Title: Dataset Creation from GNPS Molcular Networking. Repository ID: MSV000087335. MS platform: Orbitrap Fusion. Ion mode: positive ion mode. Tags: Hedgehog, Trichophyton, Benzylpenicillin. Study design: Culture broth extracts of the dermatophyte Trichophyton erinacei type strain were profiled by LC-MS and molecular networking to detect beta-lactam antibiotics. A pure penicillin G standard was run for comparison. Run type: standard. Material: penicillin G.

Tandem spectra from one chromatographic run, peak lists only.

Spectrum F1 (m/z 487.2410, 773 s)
      m/z intensità
 469.2641       999
 177.1201       265
 231.2131       255
 381.2111       198
 275.1421       194
 283.1691       193
 443.1601       139
 293.1351       136
 459.2340       131
 187.1061       130
 399.2780       123
 239.1400       123
 221.0841       116
 337.1591       113
 195.1361        94
 249.2320        93
 425.2641        91
 468.0661        71
 319.1750        66
 445.7431        64
 440.9451        60
 327.1840        48
 205.1201        41
 265.0810        35
 219.0911        35
 175.0181        35
 371.2360        34

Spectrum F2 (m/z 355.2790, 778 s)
      m/z intensità
 155.0391       999
 127.1371       729
 137.1420       130
 156.0680        61
 109.1400        42

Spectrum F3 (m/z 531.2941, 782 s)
      m/z intensità
 513.2900       999
 371.2640       756
 487.2981       537
 177.1201       437
 337.2501       267
 221.1641       263
 469.2561       260
 293.1540       173
 425.1861       160
 327.1221       155
 503.2521       137
 514.2361       135
 381.1941       127
 451.1771       115
 512.4510       104
 309.1100       103
 265.2511       101
 187.1721        88
 283.0710        78
 372.3151        76
 205.1090        73
 249.0570        70
 443.2641        69
 275.0310        55
 417.3400        51
 311.1300        43
 488.3070        43
 470.0140        41
 415.1430        40
 370.1181        40
 305.0561        38
 495.1871        37
 383.1440        37
 175.1741        35
 484.7230        35
 502.3690        33

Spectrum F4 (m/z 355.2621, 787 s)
      m/z intensità
 155.1191       999
 127.1491       734
 137.1011       106
 156.0281        62

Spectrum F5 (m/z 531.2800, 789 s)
      m/z intensità
 513.2661       999
 327.1790       750
 425.2310       419
 177.0981       360
 337.2061       334
 469.2350       308
 221.1291       298
 309.1511       275
 487.2151       248
 187.1841       244
 443.2910       207
 371.2121       166
 231.1571       150
 283.0710       148
 514.2731       122
 407.2280       114
 265.1400       108
 512.3550        90
 249.2260        88
 381.1681        85
 293.0820        77
 503.0741        77
 239.1190        68
 495.3701        67
 219.0611        60
 275.0961        54
 205.1221        54
 328.0980        54
 319.1891        54
 444.2640        51
 426.3181        45
 504.0681        38
 355.1440        37
 451.1481        37
 395.0471        36
 195.1491        33

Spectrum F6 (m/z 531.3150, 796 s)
      m/z intensità
 513.2990       999
 177.1301       284
 425.2740       236
 337.2101       168
 283.2090       168
 239.1630       162
 231.1300       160
 381.2291       159
 327.2390       154
 221.1661       149
 293.2560       145
 487.3330       136
 512.6180       121
 275.0851       112
 443.2661       106
 514.3151        97
 187.0841        81
 195.1271        79
 469.1691        73
 319.3051        67
 265.1851        62
 485.0491        50
 503.2490        50
 249.1670        43
 371.2341        35
 284.1150        35

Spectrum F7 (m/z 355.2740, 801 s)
      m/z intensità
 155.1471       999
 127.0891       726
 137.0750       100
 109.1091        50

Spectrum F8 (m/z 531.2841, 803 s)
      m/z intensità
 513.2800       999
 177.0441       325
 487.2811       286
 283.1281       224
 425.1711       214
 231.0401       190
 275.1931       149
 337.1790       149
 239.0851       148
 221.1721       145
 381.2010       139
 293.1271       128
 443.2851       122
 469.2281       109
 319.1490       103
 327.2550        97
 512.4191        91
 514.2321        87
 265.0601        77
 363.1940        71
 249.1051        70
 195.1730        60
 187.0960        58
 309.1351        51
 503.3030        47
 484.3321        47
 205.1200        37
 440.2470        31
 488.1731        31
 311.0981        31

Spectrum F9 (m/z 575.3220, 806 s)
      m/z intensità
 557.2590       999
 371.2501       491
 177.1611       328
 415.2821       314
 531.2921       278
 469.2290       269
 337.1540       234
 487.2980       232
 221.1431       225
 513.1511       223
 381.2740       221
 558.2321       160
 265.1371       134
 187.1890       133
 556.3821       130
 249.2751       125
 353.1221       117
 293.0741       104
 443.2901        99
 528.7101        91
 425.1700        88
 231.0430        87
 309.0690        76
 275.1670        71
 327.0661        70
 416.2470        66
 283.0991        65
 175.2271        61
 363.1571        57
 397.2780        54
 547.1761        49
 481.0720        46
 555.1650        45
 542.6670        44
 470.1181        43
 451.0810        38

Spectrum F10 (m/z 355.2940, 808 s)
      m/z intensità
 155.1341       999
 127.1121       947
 109.0760       178
 137.1751       122
 127.9971        64
 156.1030        38

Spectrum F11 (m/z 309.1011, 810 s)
      m/z intensità
 174.0241       999
 263.0821       540
 128.1151       285
 292.0451       124
 264.0431       111
 177.1421        95
 175.1041        57
 146.0601        50
 178.0370        35

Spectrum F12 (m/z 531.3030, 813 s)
      m/z intensità
 443.2491       999
 487.1831       751
 425.2180       544
 513.2380       499
 469.2180       463
 177.0561       382
 337.2421       340
 381.2280       318
 293.2581       310
 231.0961       300
 187.1041       261
 239.0911       222
 319.1970       219
 249.1240       205
 275.1360       174
 283.1811       164
 221.1210       151
 195.1551       127
 399.2180        87
 327.2711        75
 488.1250        72
 264.9971        69
 363.1021        67
 470.1400        61
 444.2390        53
 355.2291        47
 371.2451        46
 503.2851        45
 407.2501        45
 276.0061        44
 484.5840        43
 311.2231        42
 309.1260        41
 426.3181        39
 338.1360        39
 417.2461        33

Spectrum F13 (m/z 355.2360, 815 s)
      m/z intensità
 155.1551       999
 127.1151       664
 137.1541       134
 109.1031        90
 156.0711        79
 128.0520        40

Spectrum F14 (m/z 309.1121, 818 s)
      m/z intensità
 174.0391       999
 263.0691       547
 128.0751       236
 292.0910       100
 177.0691        87
 264.0571        74
 175.0161        56
 146.0201        55
 291.1381        31

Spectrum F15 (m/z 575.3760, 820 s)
      m/z intensità
 557.3320       999
 177.0801       240
 469.2171       237
 283.1731       201
 531.2980       192
 231.1410       187
 221.1731       170
 275.1851       164
 327.1601       161
 381.2130       142
 558.2791       133
 239.1621       131
 487.2371       113
 337.1591       104
 319.1351        95
 425.2410        86
 265.1691        82
 293.2301        79
 249.0601        79
 513.2690        74
 363.1891        70
 532.2281        67
 187.1621        65
 371.1991        38
 443.1611        38
 407.1441        38
 382.2681        35
 232.1411        35
 309.1731        34
 470.1911        30

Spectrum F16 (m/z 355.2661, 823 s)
      m/z intensità
 155.0951       999
 137.0961       142
 156.0701        99
 109.0931        37

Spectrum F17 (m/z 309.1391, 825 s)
      m/z intensità
 174.1031       999
 263.1400       646
 128.1071       227
 264.1031       120
 292.0591       114
 177.1071       113
 175.0931        71
 146.0681        66
 293.0200        36

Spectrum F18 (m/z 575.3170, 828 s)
      m/z intensità
 557.3030       999
 531.2220       605
 487.1991       393
 469.1831       363
 327.2171       330
 177.1161       323
 231.2561       261
 337.1501       244
 556.2531       225
 381.3121       211
 558.2900       201
 221.0531       180
 371.1600       180
 425.2961       172
 283.1801       167
 532.2141       143
 319.2831       137
 513.3091       135
 187.0651       133
 407.2751       127
 309.2150       121
 275.2421       117
 293.1580       116
 265.1761        94
 239.1011        90
 249.1871        81
 195.1031        78
 363.1761        59
 219.0820        49
 328.2201        46
 205.0680        45
 528.2200        38
 353.2340        32

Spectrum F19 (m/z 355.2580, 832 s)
      m/z intensità
 155.1080       999
 127.0981       972
 137.1181       121
 109.1181       107
 155.9411        59
 128.1511        32

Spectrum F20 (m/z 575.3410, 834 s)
      m/z intensità
 531.2941       999
 487.3161       925
 557.2590       532
 469.2421       480
 337.2371       442
 381.1821       395
 425.2280       360
 177.0931       308
 513.1980       302
 231.0891       284
 293.2501       261
 532.3210       214
 275.1001       208
 283.1320       201
 319.1341       167
 265.1030       152
 327.1490       152
 239.0991       148
 187.1610       136
 221.1340       118
 488.2501       107
 556.3021       105
 443.2901       105
 195.1551       100
 399.2180        92
 363.1681        92
 558.2491        90
 514.1511        77
 355.2021        77
 249.2401        72
 311.1470        69
 309.1260        67
 294.1931        59
 382.1861        58
 232.0780        55
 371.1690        53

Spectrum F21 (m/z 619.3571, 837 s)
      m/z intensità
 601.3021       999
 513.2921       267
 327.1320       243
 575.3021       228
 425.2291       221
 531.2191       203
 469.2711       197
 283.1360       179
 275.1490       176
 221.2031       147
 265.1221       141
 309.1890       132
 231.1521       131
 371.2220       130
 381.2791       128
 337.2870       124
 319.1901       115
 557.2751       109
 239.1490        81
 293.1241        72
 600.3781        72
 487.2421        70
 177.1370        67
 187.1100        54
 407.1891        54
 363.1461        52
 443.2151        46
 195.0841        42
 353.1631        39
 451.1520        35
 415.3511        32

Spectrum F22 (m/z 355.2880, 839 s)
      m/z intensità
 155.1301       999
 127.1501       805
 109.1080        79
 128.1201        58
 156.1450        57

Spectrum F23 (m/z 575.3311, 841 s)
      m/z intensità
 487.2631       999
 531.2300       817
 469.2211       785
 381.2780       783
 425.3020       678
 337.2431       658
 231.1651       516
 557.2401       514
 177.0901       402
 221.1240       344
 293.1960       276
 513.2761       271
 319.2440       270
 187.1400       267
 275.1250       266
 556.2751       188
 443.2330       159
 239.0981       139
 283.1320       123
 470.2121       113
 327.1591       111
 426.2291       106
 249.1061       104
 382.2340       102
 355.2360        93
 532.3030        93
 265.2010        92
 488.2250        89
 399.1771        78
 512.5950        75
 528.3181        75
 363.2210        69
 338.1820        63
 311.1951        60
 514.3821        58
 195.1461        58

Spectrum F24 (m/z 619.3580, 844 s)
      m/z intensità
 601.3460       999
 575.3511       413
 513.2891       288
 531.3110       258
 381.1600       212
 231.1451       206
 327.3461       205
 283.1771       199
 425.2850       179
 371.2391       144
 319.2461       136
 469.2931       122
 600.3831       107
 239.1771       106
 265.1410       105
 221.1440       103
 275.1880       102
 557.2900       101
 337.1841        91
 407.2711        85
 177.1381        74
 363.1210        64
 487.1811        48
 602.2811        46
 309.1041        46
 443.2910        40
 293.1451        39
 353.0831        37
 550.7111        32
 451.1060        30

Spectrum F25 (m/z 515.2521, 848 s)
      m/z intensità
 497.2371       999
 487.2890       714
 469.1971       203
 177.0251        75
 231.1041        68
 381.1941        64
 205.1441        61
 327.1801        60
 409.2171        58
 275.2101        54
 425.1641        50
 293.1511        48
 337.2501        48
 283.1950        48
 453.2050        46
 365.2551        45
 498.2381        39
 319.0981        39
 249.0611        30

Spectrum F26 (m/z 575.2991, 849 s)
      m/z intensità
 557.3011       999
 425.2661       926
 487.3300       900
 231.1861       896
 556.2850       879
 381.1750       768
 531.2770       764
 275.1001       723
 469.2511       699
 177.0131       470
 283.1790       363
 443.1980       357
 221.0470       341
 239.1941       309
 293.1120       283
 528.3630       265
 187.1660       226
 319.2301       202
 337.3311       197
 195.0950       193
 513.3181       189
 249.1810       185
 470.1901       171
 327.3881       170
 307.1530       162
 426.2001       151
 355.3331       150
 265.0781       139
 175.1621       132
 529.1550       128
 547.0870       127
 205.2021       120
 558.3331       119
 371.2631       115
 532.2240       113
 488.3720       102

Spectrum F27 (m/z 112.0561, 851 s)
      m/z intensità
  85.0541       999
  71.0271       173
  83.1181       104
  57.9580        58

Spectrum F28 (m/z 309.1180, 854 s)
      m/z intensità
 174.0521       999
 263.0941       551
 128.0691       254
 292.1471       134
 264.0750        78
 175.0650        72
 177.0831        71
 146.0411        55

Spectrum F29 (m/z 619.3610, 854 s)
      m/z intensità
 575.3200       999
 531.3010       573
 513.2271       476
 425.2480       409
 381.2480       373
 601.2861       344
 557.3480       308
 337.2761       246
 327.1600       228
 275.1230       218
 469.2360       208
 283.2101       205
 221.0211       202
 231.1201       185
 319.1371       181
 177.0650       146
 363.2261       136
 487.1870       132
 293.1471       124
 265.0791       112
 187.0771        83
 309.2070        81
 600.1951        76
 399.2320        74
 355.2301        70
 443.1851        69
 239.0741        64
 572.6620        59
 249.1751        54
 550.6511        52
 397.2021        48
 407.1880        45
 311.0930        44
 195.1170        40
 219.0170        37
 602.0521        33

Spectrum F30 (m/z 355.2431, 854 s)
      m/z intensità
 155.1221       999
 127.1191       794
 137.1440       142
 155.9931        64
 109.1290        60
 128.1111        38

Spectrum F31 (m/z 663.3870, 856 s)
      m/z intensità
 645.3461       999
 619.3401       304
 557.2781       217
 371.1880       207
 327.1861       199
 283.1660       194
 469.2310       182
 265.1550       174
 319.1501       170
 425.3071       170
 221.1531       166
 575.3110       165
 513.2500       159
 415.2220       152
 381.2090       152
 231.1371       146
 363.2691       132
 337.1700       121
 407.2931       120
 601.3701       109
 275.2090       103
 646.3260       100
 309.0950        95
 239.2240        77
 353.1681        74
 644.2581        70
 219.0061        49
 443.1851        48
 531.4211        47
 295.2251        46
 293.1490        45
 451.3130        41
 328.1461        40
 195.2391        38
 470.2061        33
 249.1290        32

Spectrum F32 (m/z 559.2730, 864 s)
      m/z intensità
 541.3260       999
 531.3190       579
 542.3671       126
 513.2801       124
 231.1431        84
 275.1150        83
 177.0761        77
 293.2301        68
 497.2331        68
 425.2031        67
 532.2791        61
 453.2021        56
 337.2090        52
 381.2461        49
 471.2771        46
 249.1621        45
 327.1820        40
 205.1290        37
 515.2751        34
 363.1880        32

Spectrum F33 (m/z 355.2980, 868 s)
      m/z intensità
 155.1701       999
 127.1481       753
 156.1340        72
 109.1350        53
 128.1310        47

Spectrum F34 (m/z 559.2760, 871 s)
      m/z intensità
 541.2690       999
 531.3051       801
 542.1451       199
 532.2451       121
 513.1551       111
 177.0991        99
 231.1971        93
 205.1411        85
 453.2610        78
 248.9760        64
 327.1831        59
 425.1920        59
 497.2151        59
 283.1120        58
 337.1560        58
 363.1060        55
 514.1360        50
 319.2010        47
 469.2340        46
 221.0851        44
 381.1681        43
 275.0611        43
 187.0200        37
 409.2231        37
 293.1720        36
 490.9810        36
 265.2151        36
 239.1520        34
 540.4880        33
 435.1581        30

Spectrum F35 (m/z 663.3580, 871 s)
      m/z intensità
 619.3331       999
 575.3301       885
 557.2870       401
 381.1841       356
 469.2971       312
 601.3270       271
 645.3041       222
 513.2551       220
 319.1871       196
 363.1811       193
 443.2740       177
 221.1041       171
 425.2581       166
 275.0990       163
 293.2661       152
 337.1441       150
 231.1730       141
 644.4391       133
 283.1410       133
 407.1801       131
 327.2870       126
 309.2310       124
 531.3401       106
 399.3481       106
 620.1700        98
 371.2241        94
 451.2101        88
 265.1470        82
 195.2181        76
 239.0040        76
 470.3321        64
 353.2420        58
 558.3500        50
 618.1360        49
 218.9921        47
 487.1490        45

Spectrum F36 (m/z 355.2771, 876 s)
      m/z intensità
 155.1381       999
 127.1631       991
 137.0390       117

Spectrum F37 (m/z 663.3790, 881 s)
      m/z intensità
 575.2930       999
 619.3701       991
 469.2600       737
 425.3071       689
 645.2480       656
 513.3281       570
 381.1910       492
 231.0771       407
 601.2890       308
 557.2051       305
 319.1441       285
 644.3100       245
 239.0201       239
 275.2140       234
 283.0950       228
 363.1181       213
 353.2321       201
 531.3120       196
 415.1931       184
 646.1371       172
 327.1480       167
 443.2101       167
 399.1371       164
 407.2561       158
 563.3680       146
 436.3071       145
 639.6241       143
 265.1750       142
 221.0860       123
 635.4330       122
 549.3730       105
 426.1320        99
 337.1620        89
 653.8190        89
 293.1471        85
 397.1290        85

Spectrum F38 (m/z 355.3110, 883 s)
      m/z intensità
 155.1311       999
 127.0781       516
 137.0071       116
 128.0631        51
 109.0561        51
 156.2021        46

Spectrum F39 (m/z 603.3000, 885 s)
      m/z intensità
 585.2861       999
 575.3120       588
 557.3100       151
 586.2930       148
 576.2720       144
 327.2350        82
 469.2621        81
 381.2600        77
 497.2141        75
 275.2041        65
 583.9821        61
 559.2010        60
 221.2231        58
 425.2200        55
 337.2650        53
 265.0561        51
 249.0491        50
 541.2740        49
 319.2031        45
 177.0230        45
 409.1821        39
 435.1600        36
 205.0770        36
 283.2010        36
 309.1451        34
 363.2471        32

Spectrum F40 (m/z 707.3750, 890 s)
      m/z intensità
 619.3840       999
 663.3411       673
 513.3011       632
 469.2560       630
 425.2581       576
 601.4400       537
 275.1121       492
 231.2310       423
 381.1800       323
 688.3190       270
 221.1571       253
 557.3990       238
 327.0850       221
 283.2401       213
 689.2631       207
 660.4941       183
 319.2890       173
 575.2900       157
 265.0030       150
 305.0120       147
 645.2670       145
 664.1210       134
 337.2830       131
 451.2220       129
 459.1230       119
 301.1960       117
 443.2420       115
 514.2720       113
 620.2720       113
 661.3670       107
 371.1800       103
 690.6720        95
 480.3860        92
 320.0970        88
 477.0530        84
 293.2130        82
